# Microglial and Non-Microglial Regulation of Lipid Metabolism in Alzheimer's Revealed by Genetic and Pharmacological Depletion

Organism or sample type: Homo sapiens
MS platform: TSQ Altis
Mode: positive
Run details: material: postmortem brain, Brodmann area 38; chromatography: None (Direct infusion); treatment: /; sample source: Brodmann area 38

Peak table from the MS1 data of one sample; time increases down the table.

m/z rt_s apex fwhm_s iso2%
625.8 374 3.3e5 14 -
829.3 374 3.1e5 14 -
806.0 374 2.9e5 10 -
853.3 374 2.8e5 15 -
950.2 374 2.8e5 22 -
806.8 374 3.6e5 8 -
655.4 374 3.2e5 317 -
899.2 375 3.2e5 29 -
618.7 375 2.8e5 12 -
936.6 375 2.7e5 30 -
903.5 375 2.7e5 13 -
762.4 376 4.6e5 7 -
749.1 376 4.2e5 36 -
825.5 376 3.6e5 72 -
730.0 376 3.1e5 8 -
866.1 376 2.9e5 19 -
614.1 376 2.8e5 67 -
966.3 376 2.8e5 35 -
873.9 376 2.7e5 46 -
746.6 377 4.8e5 49 -
709.1 377 4.5e5 10 -
645.0 377 4.2e5 11 -
731.7 377 3.8e5 14 -
689.0 378 4.0e5 15 -
637.3 378 3.8e5 39 -
691.7 378 3.6e5 20 -
635.1 378 3.5e5 64 -
601.3 378 3.4e5 37 -
670.9 378 3.2e5 9 -
837.6 378 3.0e5 27 -
665.5 378 2.9e5 28 -
921.4 378 2.9e5 18 -
914.6 378 2.7e5 8 -
714.9 378 2.6e5 19 -
673.6 378 3.4e5 4 -
933.2 378 2.7e5 14 -
747.3 379 5.2e5 32 -
732.6 379 3.7e5 22 -
823.9 379 3.6e5 38 -
699.6 379 3.1e5 5 -
965.7 379 2.8e5 36 -
942.8 379 2.8e5 28 -
892.5 379 2.7e5 12 -
734.1 380 4.8e5 8 -
806.6 380 4.7e5 28 -
860.9 380 3.9e5 6 -
661.8 380 3.6e5 32 -
720.0 380 3.0e5 22 -
744.8 380 3.0e5 13 -
639.5 380 3.0e5 14 -
886.0 380 2.7e5 7 -
753.3 381 6.6e5 7 -
669.9 381 4.6e5 10 -
651.0 381 4.0e5 13 -
675.5 381 3.9e5 27 -
609.3 381 3.7e5 7 -
912.0 381 3.2e5 8 -
715.8 381 3.1e5 45 -
662.4 381 2.7e5 35 -
724.1 382 5.8e5 14 -
779.1 382 4.6e5 8 -
940.6 382 3.1e5 26 -
909.4 382 3.0e5 38 -
651.9 382 4.9e5 9 -
750.7 382 4.0e5 48 -
605.2 382 3.9e5 23 -
630.2 382 3.2e5 38 -
866.5 382 3.0e5 14 -
773.8 382 2.9e5 5 -
898.7 382 2.9e5 38 -
618.2 382 2.7e5 14 -
956.8 382 2.6e5 47 -
869.5 382 2.6e5 32 -
630.9 383 3.1e5 10 -
714.5 383 3.1e5 32 -
657.0 383 3.0e5 21 -
852.0 383 2.9e5 5 -
660.3 383 2.9e5 17 -
942.4 383 2.8e5 8 -
663.9 383 2.6e5 32 -
825.3 383 2.6e5 15 -
801.8 384 5.6e5 6 -
647.2 384 4.3e5 21 -
704.6 384 3.5e5 14 -
706.2 384 3.4e5 9 -
603.2 384 3.2e5 50 -
884.4 384 3.1e5 44 -
934.7 384 3.1e5 30 -
626.4 384 3.1e5 22 -
870.6 384 2.9e5 42 -
840.3 385 4.9e5 10 -
733.0 385 3.8e5 14 -
727.4 385 3.2e5 16 -
831.4 385 3.0e5 14 -
929.0 385 2.9e5 7 -
601.0 385 2.6e5 11 -
832.1 386 3.1e5 9 -
648.8 386 3.0e5 59 -
620.3 386 2.9e5 35 -
894.5 386 2.8e5 18 -
